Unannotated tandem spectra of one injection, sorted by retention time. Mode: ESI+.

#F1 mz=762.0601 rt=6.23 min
- intense [> 50 %]: 184.073
- moderate [10–50 %]: 185.076 / 186.078
- faint [≤ 10 %]: 125.000 / 187.081

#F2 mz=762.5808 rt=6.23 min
- intense [> 50 %]: 762.581
- moderate [10–50 %]: 184.072
- faint [≤ 10 %]: 125.000 / 185.076 / 186.078 / 187.080 / 188.083

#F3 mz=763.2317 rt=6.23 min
- intense [> 50 %]: 184.073 / 186.079
- moderate [10–50 %]: 185.078 / 185.093
- faint [≤ 10 %]: 125.000 / 127.008

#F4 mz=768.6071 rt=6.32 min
- intense [> 50 %]: 579.534
- moderate [10–50 %]: 184.073
- faint [≤ 10 %]: 751.547

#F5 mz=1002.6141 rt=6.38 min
- intense [> 50 %]: 808.583
- moderate [10–50 %]: 184.074 / 1002.613

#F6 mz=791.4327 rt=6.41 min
- intense [> 50 %]: 184.074
- moderate [10–50 %]: 649.517 / 650.516
- faint [≤ 10 %]: 125.001 / 185.078 / 649.557 / 650.561 / 784.600

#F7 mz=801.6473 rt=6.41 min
- intense [> 50 %]: 801.646
- moderate [10–50 %]: 184.073
- faint [≤ 10 %]: 186.075 / 187.084 / 219.174 / 437.324 / 463.351 / 784.583 / 799.116

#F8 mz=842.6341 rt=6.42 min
- intense [> 50 %]: 784.584
- moderate [10–50 %]: 184.073 / 842.623

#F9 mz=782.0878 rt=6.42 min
- intense [> 50 %]: 184.073
- faint [≤ 10 %]: 125.001

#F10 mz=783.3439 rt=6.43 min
- intense [> 50 %]: 184.073
- faint [≤ 10 %]: 125.003 / 185.076 / 780.547

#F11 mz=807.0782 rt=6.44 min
- intense [> 50 %]: 184.073 / 623.500 / 747.492
- moderate [10–50 %]: 146.982 / 601.513 / 748.513
- faint [≤ 10 %]: 86.104 / 125.002 / 465.239 / 747.534 / 785.587 / 804.040 / 807.078

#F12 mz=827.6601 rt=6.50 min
- intense [> 50 %]: 827.662
- moderate [10–50 %]: 184.074 / 463.331
- faint [≤ 10 %]: 125.001 / 185.080 / 198.087 / 756.579 / 768.581 / 769.584 / 809.648 / 809.691

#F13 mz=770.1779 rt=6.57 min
- intense [> 50 %]: 184.074
- moderate [10–50 %]: 185.077
- faint [≤ 10 %]: 125.001 / 768.593

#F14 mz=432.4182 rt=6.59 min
- intense [> 50 %]: 165.091 / 166.094
- faint [≤ 10 %]: 97.100 / 119.087 / 137.098 / 195.037

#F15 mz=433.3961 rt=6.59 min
- intense [> 50 %]: 433.396
- moderate [10–50 %]: 83.089 / 165.090 / 166.096
- faint [≤ 10 %]: 137.095 / 138.098 / 167.097 / 167.119 / 343.195

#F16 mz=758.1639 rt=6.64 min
- intense [> 50 %]: 184.073
- faint [≤ 10 %]: 125.001 / 739.607

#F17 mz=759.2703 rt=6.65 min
- intense [> 50 %]: 184.073
- moderate [10–50 %]: 185.076
- faint [≤ 10 %]: 125.001

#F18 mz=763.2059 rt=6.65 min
- intense [> 50 %]: 184.073
- moderate [10–50 %]: 185.077 / 186.078
- faint [≤ 10 %]: 125.001 / 760.171

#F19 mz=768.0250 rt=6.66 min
- intense [> 50 %]: 184.074
- moderate [10–50 %]: 185.078 / 626.520
- faint [≤ 10 %]: 451.285 / 625.517 / 708.516

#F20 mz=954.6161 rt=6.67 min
- intense [> 50 %]: 760.582
- moderate [10–50 %]: 184.074 / 954.612

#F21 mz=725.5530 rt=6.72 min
- intense [> 50 %]: 361.273 / 362.277 / 364.260
- moderate [10–50 %]: 365.263 / 584.510
- faint [≤ 10 %]: 203.179 / 266.284 / 269.226 / 279.267 / 280.271 / 484.280 / 485.283 / 583.508 / 707.520

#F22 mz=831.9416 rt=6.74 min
- intense [> 50 %]: 184.073
- moderate [10–50 %]: 185.076 / 186.080 / 810.587
- faint [≤ 10 %]: 184.094 / 648.575 / 682.482 / 786.599 / 811.599 / 811.627 / 828.609 / 828.958

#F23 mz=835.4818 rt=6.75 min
- intense [> 50 %]: 184.073
- moderate [10–50 %]: 185.076
- faint [≤ 10 %]: 125.000 / 832.950

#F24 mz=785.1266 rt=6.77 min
- intense [> 50 %]: 184.073
- moderate [10–50 %]: 185.077
- faint [≤ 10 %]: 125.002

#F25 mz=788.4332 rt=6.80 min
- intense [> 50 %]: 184.074
- moderate [10–50 %]: 185.077
- faint [≤ 10 %]: 125.001 / 186.079 / 786.107

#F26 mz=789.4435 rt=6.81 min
- intense [> 50 %]: 184.074
- moderate [10–50 %]: 185.077 / 186.078
- faint [≤ 10 %]: 125.001 / 787.128

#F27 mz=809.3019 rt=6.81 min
- intense [> 50 %]: 184.075
- faint [≤ 10 %]: 185.079 / 625.522 / 626.519 / 749.515 / 789.604

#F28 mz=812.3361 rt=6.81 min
- intense [> 50 %]: 184.074
- moderate [10–50 %]: 185.077
- faint [≤ 10 %]: 125.000

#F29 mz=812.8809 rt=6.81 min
- intense [> 50 %]: 184.074
- moderate [10–50 %]: 185.077 / 186.078 / 810.036
- faint [≤ 10 %]: 125.001

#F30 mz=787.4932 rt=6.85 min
- intense [> 50 %]: 184.074
- moderate [10–50 %]: 185.076 / 785.104
- faint [≤ 10 %]: 125.001

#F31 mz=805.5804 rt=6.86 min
- intense [> 50 %]: 805.573
- moderate [10–50 %]: 184.072 / 502.326 / 506.361
- faint [≤ 10 %]: 185.074 / 186.079 / 502.253 / 504.341 / 603.528 / 663.437 / 665.457 / 668.302 / 765.473 / 803.044

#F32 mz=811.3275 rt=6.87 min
- intense [> 50 %]: 184.073
- faint [≤ 10 %]: 125.000 / 185.076

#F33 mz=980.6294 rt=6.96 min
- intense [> 50 %]: 786.599
- moderate [10–50 %]: 184.074 / 980.622

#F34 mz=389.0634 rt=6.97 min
- intense [> 50 %]: 195.036
- moderate [10–50 %]: 116.969 / 371.062
- faint [≤ 10 %]: 134.981 / 389.068

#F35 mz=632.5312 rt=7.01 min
- intense [> 50 %]: 597.485 / 615.499 / 632.523
- moderate [10–50 %]: 261.221 / 311.260 / 335.256 / 337.274 / 339.291
- faint [≤ 10 %]: 173.131 / 175.149 / 243.214 / 243.227 / 335.269 / 337.300

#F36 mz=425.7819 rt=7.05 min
- intense [> 50 %]: 345.210
- faint [≤ 10 %]: 283.676

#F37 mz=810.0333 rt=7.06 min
- intense [> 50 %]: 184.073
- faint [≤ 10 %]: 86.101 / 124.999 / 185.078 / 750.516

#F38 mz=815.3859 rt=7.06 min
- intense [> 50 %]: 184.073
- moderate [10–50 %]: 185.075 / 186.075
- faint [≤ 10 %]: 124.998 / 812.033 / 812.622 / 812.657 / 813.010 / 813.596 / 813.634

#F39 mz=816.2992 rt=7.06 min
- intense [> 50 %]: 184.073 / 185.075 / 757.530
- moderate [10–50 %]: 186.074
- faint [≤ 10 %]: 528.347 / 635.614

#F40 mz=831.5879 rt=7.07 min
- intense [> 50 %]: 831.593
- moderate [10–50 %]: 184.074
- faint [≤ 10 %]: 86.098 / 185.074 / 186.079 / 506.348 / 506.367 / 528.343 / 629.529 / 629.585 / 689.459 / 772.563 / 773.612 / 828.953

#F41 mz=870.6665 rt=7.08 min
- intense [> 50 %]: 812.616
- moderate [10–50 %]: 184.073

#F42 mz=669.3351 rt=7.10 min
- intense [> 50 %]: 264.269 / 669.336
- moderate [10–50 %]: 282.277
- faint [≤ 10 %]: 252.267 / 252.287 / 295.294

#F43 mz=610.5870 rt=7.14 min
- intense [> 50 %]: 610.592
- moderate [10–50 %]: 59.065 / 575.503
- faint [≤ 10 %]: 59.081 / 312.266 / 339.282 / 552.539 / 593.506

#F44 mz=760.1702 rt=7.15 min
- intense [> 50 %]: 184.074
- faint [≤ 10 %]: 125.000 / 741.620

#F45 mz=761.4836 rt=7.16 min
- intense [> 50 %]: 184.073
- moderate [10–50 %]: 185.077
- faint [≤ 10 %]: 125.001 / 186.077

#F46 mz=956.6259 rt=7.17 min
- intense [> 50 %]: 762.601
- moderate [10–50 %]: 184.073 / 956.622

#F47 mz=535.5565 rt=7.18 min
- intense [> 50 %]: 264.269 / 265.272
- moderate [10–50 %]: 252.271 / 282.278 / 283.284 / 517.521
- faint [≤ 10 %]: 253.270 / 505.518

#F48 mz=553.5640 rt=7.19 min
- intense [> 50 %]: 535.526
- moderate [10–50 %]: 264.269 / 265.273
- faint [≤ 10 %]: 252.268 / 253.272 / 282.282 / 283.285 / 505.515 / 517.518

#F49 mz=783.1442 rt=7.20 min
- intense [> 50 %]: 184.072 / 723.536
- moderate [10–50 %]: 385.264 / 559.566 / 599.553 / 599.572 / 723.555
- faint [≤ 10 %]: 599.622

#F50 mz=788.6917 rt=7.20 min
- intense [> 50 %]: 184.074
- moderate [10–50 %]: 786.118
- faint [≤ 10 %]: 125.001 / 524.370

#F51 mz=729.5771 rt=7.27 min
- intense [> 50 %]: 337.273 / 338.278 / 392.293
- moderate [10–50 %]: 339.290 / 340.292 / 393.297 / 588.543
- faint [≤ 10 %]: 295.320 / 307.300 / 391.279 / 460.287 / 587.542 / 711.551 / 727.229

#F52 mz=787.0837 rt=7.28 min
- intense [> 50 %]: 184.074
- moderate [10–50 %]: 185.077
- faint [≤ 10 %]: 125.001 / 768.643

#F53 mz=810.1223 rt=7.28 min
- intense [> 50 %]: 184.073
- moderate [10–50 %]: 185.078 / 610.596 / 626.580 / 749.577 / 750.570
- faint [≤ 10 %]: 125.005 / 146.983 / 625.569 / 751.536 / 807.626

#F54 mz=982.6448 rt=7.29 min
- intense [> 50 %]: 788.615
- moderate [10–50 %]: 184.074 / 982.647

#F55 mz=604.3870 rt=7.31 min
- intense [> 50 %]: 279.114 / 335.177
- moderate [10–50 %]: 215.141 / 223.054 / 271.207
- faint [≤ 10 %]: 147.115 / 159.078

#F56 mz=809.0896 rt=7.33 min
- intense [> 50 %]: 184.074
- moderate [10–50 %]: 125.001 / 625.571 / 749.567
- faint [≤ 10 %]: 624.571 / 749.607 / 767.694

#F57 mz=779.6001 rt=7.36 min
- intense [> 50 %]: 387.289 / 388.295 / 638.558
- moderate [10–50 %]: 361.276 / 362.280 / 392.291 / 393.298 / 418.303 / 419.311
- faint [≤ 10 %]: 485.293 / 579.529 / 638.615 / 720.599 / 761.563

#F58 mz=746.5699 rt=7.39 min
- intense [> 50 %]: 605.549 / 746.578
- moderate [10–50 %]: 184.072

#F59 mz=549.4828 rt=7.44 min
- intense [> 50 %]: 549.487
- moderate [10–50 %]: 264.269 / 265.273 / 282.279 / 531.531
- faint [≤ 10 %]: 97.105 / 236.237 / 237.243 / 247.241 / 252.269 / 283.285

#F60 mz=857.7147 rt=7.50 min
- intense [> 50 %]: 799.664
- moderate [10–50 %]: 184.074 / 857.707

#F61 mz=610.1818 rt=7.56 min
- intense [> 50 %]: 355.071 / 610.184
- moderate [10–50 %]: 221.085
- faint [≤ 10 %]: 73.053 / 266.998 / 281.054 / 326.964 / 400.991 / 415.036 / 489.068 / 575.496 / 575.516 / 577.118

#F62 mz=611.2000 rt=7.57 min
- intense [> 50 %]: 355.071 / 356.069
- moderate [10–50 %]: 221.085 / 222.090 / 266.996 / 281.051 / 282.059 / 327.970 / 337.275 / 400.989 / 416.032 / 490.051 / 575.505 / 576.512

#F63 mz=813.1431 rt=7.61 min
- intense [> 50 %]: 184.073 / 813.144
- faint [≤ 10 %]: 125.002 / 783.610 / 811.065 / 811.110 / 811.631

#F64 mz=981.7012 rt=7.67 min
- intense [> 50 %]: 787.666
- moderate [10–50 %]: 184.073 / 981.695

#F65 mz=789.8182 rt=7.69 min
- intense [> 50 %]: 184.074
- moderate [10–50 %]: 185.077 / 186.078
- faint [≤ 10 %]: 771.668 / 787.172

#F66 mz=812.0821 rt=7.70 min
- intense [> 50 %]: 184.075 / 752.591
- moderate [10–50 %]: 628.593 / 751.583 / 787.671 / 809.650
- faint [≤ 10 %]: 627.591 / 628.563

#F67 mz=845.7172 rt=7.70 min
- intense [> 50 %]: 787.668
- moderate [10–50 %]: 184.074 / 845.717

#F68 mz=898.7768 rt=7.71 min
- intense [> 50 %]: 898.771
- moderate [10–50 %]: 184.074
- faint [≤ 10 %]: 71.077 / 86.098 / 198.089 / 550.335 / 794.078 / 827.684 / 827.711 / 838.607 / 838.619 / 838.676 / 868.634 / 895.850

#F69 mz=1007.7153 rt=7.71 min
- intense [> 50 %]: 813.682
- moderate [10–50 %]: 184.074 / 1007.712

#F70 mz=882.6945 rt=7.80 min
- intense [> 50 %]: 824.652 / 882.687
- moderate [10–50 %]: 184.074
- faint [≤ 10 %]: 852.635

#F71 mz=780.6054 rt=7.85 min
- intense [> 50 %]: 361.273 / 420.323
- moderate [10–50 %]: 184.074 / 484.280 / 639.569 / 721.481 / 762.582
- faint [≤ 10 %]: 133.111 / 201.169 / 269.237 / 322.345 / 337.278 / 389.307 / 745.624

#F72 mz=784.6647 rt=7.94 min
- intense [> 50 %]: 604.603 / 766.651 / 784.657
- moderate [10–50 %]: 184.074 / 236.238 / 264.269 / 586.590 / 643.597
- faint [≤ 10 %]: 185.087 / 588.603 / 622.604 / 782.084

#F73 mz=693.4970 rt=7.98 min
- intense [> 50 %]: 633.474 / 693.497
- moderate [10–50 %]: 295.196 / 321.209 / 377.234 / 577.440
- faint [≤ 10 %]: 313.211 / 339.220 / 339.246 / 633.498

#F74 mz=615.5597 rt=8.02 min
- intense [> 50 %]: 580.531
- moderate [10–50 %]: 315.276 / 339.290 / 341.295 / 578.537
- faint [≤ 10 %]: 313.274 / 314.277 / 316.286 / 340.298

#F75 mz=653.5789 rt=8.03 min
- intense [> 50 %]: 653.576
- moderate [10–50 %]: 59.065 / 339.285
- faint [≤ 10 %]: 59.077 / 121.103 / 339.302 / 380.300 / 603.527

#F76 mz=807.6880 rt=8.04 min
- intense [> 50 %]: 807.690
- moderate [10–50 %]: 748.615
- faint [≤ 10 %]: 184.073 / 388.289 / 600.613 / 618.624 / 624.504 / 624.568 / 624.630 / 666.585 / 748.512 / 748.559 / 805.052 / 805.112

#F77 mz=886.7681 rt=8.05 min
- intense [> 50 %]: 827.601 / 886.770
- moderate [10–50 %]: 703.593 / 824.656 / 828.706
- faint [≤ 10 %]: 184.074 / 703.622 / 764.594 / 815.686 / 823.676 / 826.661 / 828.671 / 837.690 / 883.864

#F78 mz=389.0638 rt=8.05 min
- intense [> 50 %]: 195.036
- moderate [10–50 %]: 116.969 / 371.056
- faint [≤ 10 %]: 134.979 / 389.064

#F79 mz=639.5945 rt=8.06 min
- intense [> 50 %]: 340.293 / 604.535
- moderate [10–50 %]: 339.290
- faint [≤ 10 %]: 622.544

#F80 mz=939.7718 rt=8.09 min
- intense [> 50 %]: 641.523 / 779.588 / 838.699 / 842.684 / 879.615 / 880.561 / 880.696
- moderate [10–50 %]: 184.070 / 790.583 / 823.670 / 881.678 / 924.670 / 930.601

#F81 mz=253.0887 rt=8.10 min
- intense [> 50 %]: 116.969 / 195.035
- moderate [10–50 %]: 59.064
- faint [≤ 10 %]: 134.979 / 152.989 / 253.088

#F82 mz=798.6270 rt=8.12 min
- intense [> 50 %]: 780.671
- moderate [10–50 %]: 264.269 / 600.608 / 618.619
- faint [≤ 10 %]: 636.627

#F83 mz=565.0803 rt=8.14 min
- intense [> 50 %]: 371.054
- moderate [10–50 %]: 195.035 / 329.006 / 565.085
- faint [≤ 10 %]: 310.992 / 353.044 / 369.888

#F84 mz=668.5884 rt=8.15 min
- intense [> 50 %]: 650.634 / 650.656 / 668.590
- moderate [10–50 %]: 282.274 / 300.289
- faint [≤ 10 %]: 60.046 / 264.267 / 300.311

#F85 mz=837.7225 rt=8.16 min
- intense [> 50 %]: 654.615 / 778.607
- faint [≤ 10 %]: 835.031

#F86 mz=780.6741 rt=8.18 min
- intense [> 50 %]: 780.668
- moderate [10–50 %]: 264.265
- faint [≤ 10 %]: 184.073 / 250.253 / 282.287 / 361.278 / 389.302 / 588.600 / 597.489 / 600.614 / 602.632 / 618.617 / 737.545 / 745.612

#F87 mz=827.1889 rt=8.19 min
- intense [> 50 %]: 827.186
- moderate [10–50 %]: 184.074 / 815.694 / 816.700
- faint [≤ 10 %]: 614.626 / 632.631 / 633.626 / 654.615 / 655.621 / 778.611 / 779.610 / 797.657 / 816.738 / 824.586

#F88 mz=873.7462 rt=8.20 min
- intense [> 50 %]: 815.697
- moderate [10–50 %]: 184.074 / 873.744

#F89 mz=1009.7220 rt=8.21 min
- intense [> 50 %]: 815.698
- moderate [10–50 %]: 184.073 / 1009.728

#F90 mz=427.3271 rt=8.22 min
- intense [> 50 %]: 427.326
- moderate [10–50 %]: 162.949 / 222.019 / 418.315
- faint [≤ 10 %]: 86.096 / 146.879 / 185.112 / 217.024 / 232.986 / 233.001 / 264.265 / 264.274 / 344.986 / 388.811

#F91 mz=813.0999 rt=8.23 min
- intense [> 50 %]: 184.072 / 617.999
- moderate [10–50 %]: 185.081 / 264.265 / 265.272 / 278.288 / 458.823 / 579.555 / 618.999 / 620.620 / 632.614 / 794.687 / 810.117
- faint [≤ 10 %]: 782.994

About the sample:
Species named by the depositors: Homo sapiens/Rattus norvegicus
This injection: method: QTOF positive mode
Dataset: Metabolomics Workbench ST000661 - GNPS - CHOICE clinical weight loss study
